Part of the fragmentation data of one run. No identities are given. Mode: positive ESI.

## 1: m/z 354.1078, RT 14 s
strong (>30%): 185.0282 245.0496 263.0609
medium (5-30%): 161.0293 169.0361 173.0279 183.0488 203.0400 246.0517 305.0717

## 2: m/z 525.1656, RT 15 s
strong (>30%): 174.0460 183.0490 184.0717 245.0514 255.0717 263.0590 264.0746 305.0707 345.1020 354.1062

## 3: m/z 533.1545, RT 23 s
strong (>30%): 191.0383 272.0646 353.0906 362.0971
medium (5-30%): 182.0332 200.0422 263.0605 281.0700 321.0488 344.0871

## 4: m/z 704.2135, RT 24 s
strong (>30%): 362.0960 365.1050
medium (5-30%): 163.0597 353.0902 366.1084
weak (<5%): 325.1116

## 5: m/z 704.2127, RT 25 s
strong (>30%): 362.0967 365.1050
medium (5-30%): 163.0603 353.0911 366.1085
weak (<5%): 145.0493 325.1123

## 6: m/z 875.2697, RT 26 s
strong (>30%): 362.0962
medium (5-30%): 363.0989 533.1559
weak (<5%): 353.0944 533.6544

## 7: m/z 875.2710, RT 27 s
strong (>30%): 362.0965
medium (5-30%): 363.0984 533.1560 533.6565
weak (<5%): 353.0927

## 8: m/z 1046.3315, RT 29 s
strong (>30%): 362.0963 533.1548
medium (5-30%): 363.0998 365.1052 533.6547 534.1586
weak (<5%): 343.1237

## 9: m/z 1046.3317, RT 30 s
strong (>30%): 362.0965 533.1533
medium (5-30%): 163.0590 325.1126 363.0984 365.1023 533.6536 534.1609

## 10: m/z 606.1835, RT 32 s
strong (>30%): 272.0649 353.0931 362.0966
medium (5-30%): 191.0361 264.0641 279.0370 281.0691 345.0895 363.0984 435.1244

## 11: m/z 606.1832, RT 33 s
strong (>30%): 200.0430 272.0651 353.0913 362.0985 435.1249
medium (5-30%): 191.0378 264.0708 279.0360 281.0658 363.1033

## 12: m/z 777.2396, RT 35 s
strong (>30%): 362.0940 435.1254
medium (5-30%): 272.0672 276.9998 353.0917 354.1033 397.0415 426.1218 433.0206 436.1238

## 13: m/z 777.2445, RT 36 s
strong (>30%): 362.0977 435.1246
medium (5-30%): 264.0681 272.0726 276.9965 353.0891 363.0978 397.0435 433.0158 436.1263

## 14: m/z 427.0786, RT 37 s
strong (>30%): 261.0285 279.0383
medium (5-30%): 140.9851 170.9966 189.0108 201.0089 203.0255 219.0183 237.0278 262.0337

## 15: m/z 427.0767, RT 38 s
strong (>30%): 261.0298 279.0394
medium (5-30%): 170.9952 177.0049 189.0060 201.0063 203.0153 219.0180 237.0264 297.0563

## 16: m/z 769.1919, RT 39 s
strong (>30%): 321.0473 427.0721 483.1004 603.1452 622.0273
medium (5-30%): 261.0299 279.0366 428.0739 484.1072 604.1478

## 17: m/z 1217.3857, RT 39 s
strong (>30%): 362.0953 533.1547 533.6519
medium (5-30%): 363.0950 365.1043 366.1439 534.1536 704.7088 876.2882 877.2944

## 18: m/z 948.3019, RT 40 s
strong (>30%): 435.1271
medium (5-30%): 362.0958 365.1062 436.1217 606.1868
weak (<5%): 533.1547

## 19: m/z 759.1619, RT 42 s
strong (>30%): 279.0420 321.0520 435.0608 483.0993 603.1439
medium (5-30%): 261.0285 381.0717 417.0510 436.0617 437.0546

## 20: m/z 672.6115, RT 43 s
strong (>30%): 191.0375 272.0667 353.0905 362.0974
medium (5-30%): 200.0451 263.0615 281.0720 321.0482 332.0854 344.0829

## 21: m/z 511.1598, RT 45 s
strong (>30%): 279.0388 365.1065 511.1651
medium (5-30%): 138.0545 189.0052 201.0076 261.0286 262.0312 277.0043 366.1150

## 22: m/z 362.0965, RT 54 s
strong (>30%): 123.0196 144.0259 152.0214 155.0293 182.0323 201.0083 219.0171 220.0278 261.0269 279.0392

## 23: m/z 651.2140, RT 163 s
strong (>30%): 337.1034
medium (5-30%): 129.1034 270.9507 338.1093 354.4209 367.9429 371.1317 385.9304 472.9957 622.0248

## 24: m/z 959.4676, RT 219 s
strong (>30%): 286.1758
medium (5-30%): 143.1171 183.1513 211.1431 287.1792 315.1518 337.0963 385.2490 611.4144 753.0114

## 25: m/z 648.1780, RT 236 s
strong (>30%): 333.0625 337.1049
medium (5-30%): 334.0636 338.1047
weak (<5%): 602.0237

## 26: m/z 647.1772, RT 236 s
strong (>30%): 333.0626 334.0600 337.1066
medium (5-30%): 149.0627 268.0138 318.9145 335.0621 338.1091 477.4428 644.0174

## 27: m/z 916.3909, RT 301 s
strong (>30%): 211.1445 226.1183
medium (5-30%): 129.1009 183.1467 226.1550 323.1702 354.1745 436.2520 507.2249 624.3730

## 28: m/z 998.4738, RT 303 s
strong (>30%): 183.1501 211.1449 226.1182 323.1761 410.2387
medium (5-30%): 243.1454 408.2564 436.2569 453.2463 473.2437

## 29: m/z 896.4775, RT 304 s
strong (>30%): 183.1477 226.1192
medium (5-30%): 115.0852 211.1442 227.1159 268.1620 410.2414 436.2648 479.2887 507.2260

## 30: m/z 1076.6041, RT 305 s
strong (>30%): 183.1499 226.1186
medium (5-30%): 129.1017 211.1465 354.1767 533.3148 631.3770 640.3777 640.8793 729.4122

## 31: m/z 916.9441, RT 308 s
strong (>30%): 183.1489 211.1434 226.1174 323.1703 354.1747 624.3688
medium (5-30%): 198.1237 217.1326 436.2557 640.3796

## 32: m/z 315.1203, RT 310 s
strong (>30%): 105.0344 149.0602
medium (5-30%): 114.0950 150.0643 151.0664 160.9870 175.0791 189.0070 275.0918 293.1675

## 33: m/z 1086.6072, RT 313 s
strong (>30%): 183.1470 211.1423 226.1186 268.1263 286.1393 354.1800 381.2129 399.2241 436.2574 624.3738

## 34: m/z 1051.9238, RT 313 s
strong (>30%): 155.1158 183.1512 203.1219 211.1436 226.1170 323.1681 511.2836
medium (5-30%): 354.1725 436.2574 470.2379

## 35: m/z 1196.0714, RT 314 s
strong (>30%): 183.1474 211.1442 226.1188 268.1286 327.1651 381.2125 399.2265
medium (5-30%): 436.2572 598.3125 1143.6460

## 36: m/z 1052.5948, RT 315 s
strong (>30%): 183.1504 203.1232 211.1452 226.1171 323.1747 624.3666
medium (5-30%): 155.1173 245.1274 309.1581 354.1767

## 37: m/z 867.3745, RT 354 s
strong (>30%): 453.1677
medium (5-30%): 211.1447 221.0238 310.9939 454.1726 455.1686 725.6308
weak (<5%): 376.9664 453.2607 486.4224

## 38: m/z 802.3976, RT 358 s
strong (>30%): 220.0405 337.2763 556.3020
medium (5-30%): 294.0702 338.2745 538.2913 539.2935 557.3074 586.3171 604.3267

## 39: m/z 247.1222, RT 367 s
strong (>30%): 211.1008 229.1047 247.1220
medium (5-30%): 123.0889 130.9966 146.9957 173.0051 185.0130 189.1047 202.2208

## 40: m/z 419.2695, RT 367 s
strong (>30%): 247.1217 265.1313
medium (5-30%): 211.1021 229.1099 248.1275 266.1364 283.1422

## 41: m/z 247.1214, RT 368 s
strong (>30%): 98.9865 229.1107 247.1222
medium (5-30%): 105.0312 123.0832 145.0125 152.9527 179.0212 198.0192 229.0836

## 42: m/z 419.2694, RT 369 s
strong (>30%): 247.1208 265.1317
medium (5-30%): 211.1001 229.1144 247.0726 266.1336 283.1449
weak (<5%): 161.0461 248.1235 267.1362

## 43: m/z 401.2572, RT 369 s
strong (>30%): 247.1210 265.1322
medium (5-30%): 115.9612 133.9697 215.0174 229.1118 266.1349 283.1429 307.9633 316.9683

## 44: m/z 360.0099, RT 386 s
strong (>30%): 275.1541 293.1623
medium (5-30%): 105.0375 128.9847 239.1311 257.1384 258.1429 275.2196 276.1618 311.1848

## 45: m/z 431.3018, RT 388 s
strong (>30%): 131.0004 149.0113 167.0219 203.1102 223.0488 275.1538 293.1642 294.1940 331.1772 349.1903

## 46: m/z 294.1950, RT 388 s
strong (>30%): 131.0016 149.0126 167.0244 257.1429 275.1540
medium (5-30%): 105.0711 223.0494 239.1303 276.1602 277.1553

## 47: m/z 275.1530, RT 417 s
strong (>30%): 257.1409 275.1530
medium (5-30%): 239.1326 240.1350 258.1441
weak (<5%): 110.9778 162.1029 165.0097 212.2374 259.1824

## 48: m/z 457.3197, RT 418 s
strong (>30%): 275.1528 293.1633
medium (5-30%): 239.1312 257.1430 276.1571 277.1856 294.1676 311.1711

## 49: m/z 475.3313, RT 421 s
strong (>30%): 275.1529 293.1620
medium (5-30%): 239.1369 257.1429 258.1413 276.1557
weak (<5%): 294.1659

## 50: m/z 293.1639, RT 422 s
strong (>30%): 275.1518 293.1632
medium (5-30%): 239.1299 257.1433 276.1565
weak (<5%): 219.1848 261.1347

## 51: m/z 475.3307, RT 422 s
strong (>30%): 275.1530
medium (5-30%): 239.1351 257.1411 276.1513 293.1650 294.1709 311.1730

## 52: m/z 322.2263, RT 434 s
strong (>30%): 149.0126 167.0210 285.1736 303.1845 304.1842
medium (5-30%): 131.0032 185.0328 223.0483 267.1630 301.1638

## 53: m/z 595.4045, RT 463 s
strong (>30%): 317.1796 335.1894
medium (5-30%): 318.1840 336.1921
weak (<5%): 301.2028

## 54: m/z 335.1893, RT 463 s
strong (>30%): 317.1790 335.1895
medium (5-30%): 140.9831 142.9803 154.9677 154.9987 166.9976 189.0105 318.1806 333.1623

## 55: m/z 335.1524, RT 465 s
strong (>30%): 317.1778
medium (5-30%): 131.0018 149.0111 150.0628 157.0193 165.0048 167.0038 189.0067 318.1823 333.1539

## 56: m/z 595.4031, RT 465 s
strong (>30%): 317.1790 335.1896
medium (5-30%): 318.1841 336.1937

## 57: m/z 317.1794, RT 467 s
strong (>30%): 95.0834 105.0330 149.0600 317.1795
medium (5-30%): 98.9764 142.9994 147.0024 199.0655 245.1044 289.1600

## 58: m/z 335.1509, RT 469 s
strong (>30%): 317.1798 318.1808
medium (5-30%): 106.0374 131.0018 149.0596 150.0622 155.0383 174.9871 189.0057 191.0030

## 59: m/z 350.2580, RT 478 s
strong (>30%): 295.1940 313.2057 331.2150
medium (5-30%): 131.0006 149.0134 157.0118 167.0268 223.0526 313.2715 332.2176

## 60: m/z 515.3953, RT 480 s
strong (>30%): 223.0501 231.1412 313.2048 331.2156 350.2565 405.2542
medium (5-30%): 131.0008 167.0234 295.1942 387.2409

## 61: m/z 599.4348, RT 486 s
strong (>30%): 337.2051
medium (5-30%): 319.1949 338.2079 355.2154
weak (<5%): 320.1976

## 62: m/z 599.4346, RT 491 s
strong (>30%): 337.2054
medium (5-30%): 319.1949 338.2085 355.2147
weak (<5%): 320.2002

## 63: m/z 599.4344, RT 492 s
strong (>30%): 337.2051
medium (5-30%): 319.1947 320.1992 338.2091 355.2122 356.2206

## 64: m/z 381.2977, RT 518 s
strong (>30%): 130.9983 170.9949 174.9902 181.0515 185.0115 187.0047 189.0040 199.0242 203.0205
medium (5-30%): 191.0030

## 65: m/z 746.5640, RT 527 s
strong (>30%): 184.0716 603.5306 605.5556 606.5553
medium (5-30%): 91.0674 265.2498 267.2685 308.2924 385.2780 617.5037

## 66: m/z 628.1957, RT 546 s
strong (>30%): 223.0646 225.0412 281.0498 299.0634 355.0693 359.0315
medium (5-30%): 224.0657 285.0130 356.0717 357.0715

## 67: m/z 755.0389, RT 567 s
strong (>30%): 184.0737
medium (5-30%): 175.1335 233.1736 389.2981 563.3752 570.5296 617.5115 621.4117 679.4634 680.4551

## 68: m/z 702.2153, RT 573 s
strong (>30%): 184.0751 223.0625 285.0126 299.0628 355.0721 356.0708 359.0286
medium (5-30%): 357.0658 360.0319 429.0891

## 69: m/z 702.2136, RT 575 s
strong (>30%): 184.0739 223.0649 299.0611 355.0715 356.0698 359.0289
medium (5-30%): 285.0095 341.0186 371.1039 373.0784

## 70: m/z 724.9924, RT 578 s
strong (>30%): 118.0928 175.1319 261.1693 361.2715 370.2271 475.2912
medium (5-30%): 203.1245 362.2737 405.2017 650.4070

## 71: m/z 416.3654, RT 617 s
strong (>30%): 151.0753 416.3647
medium (5-30%): 123.0782 150.0665 152.0807 163.0767 177.0901 191.1081
weak (<5%): 149.0959 164.0832

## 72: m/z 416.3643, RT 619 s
strong (>30%): 151.0752 416.3652
medium (5-30%): 150.0691 151.9430 152.0789 177.0923 191.1071 192.1131 205.1208 206.1340

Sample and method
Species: Homo sapiens
MS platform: maXis
Sample: material: breast milk; clinical group: healthy; method: positive ESI, C18 RP-UPLC, maXis Impact, 5 uL injection; extract: methanol-water (4:1)
Repository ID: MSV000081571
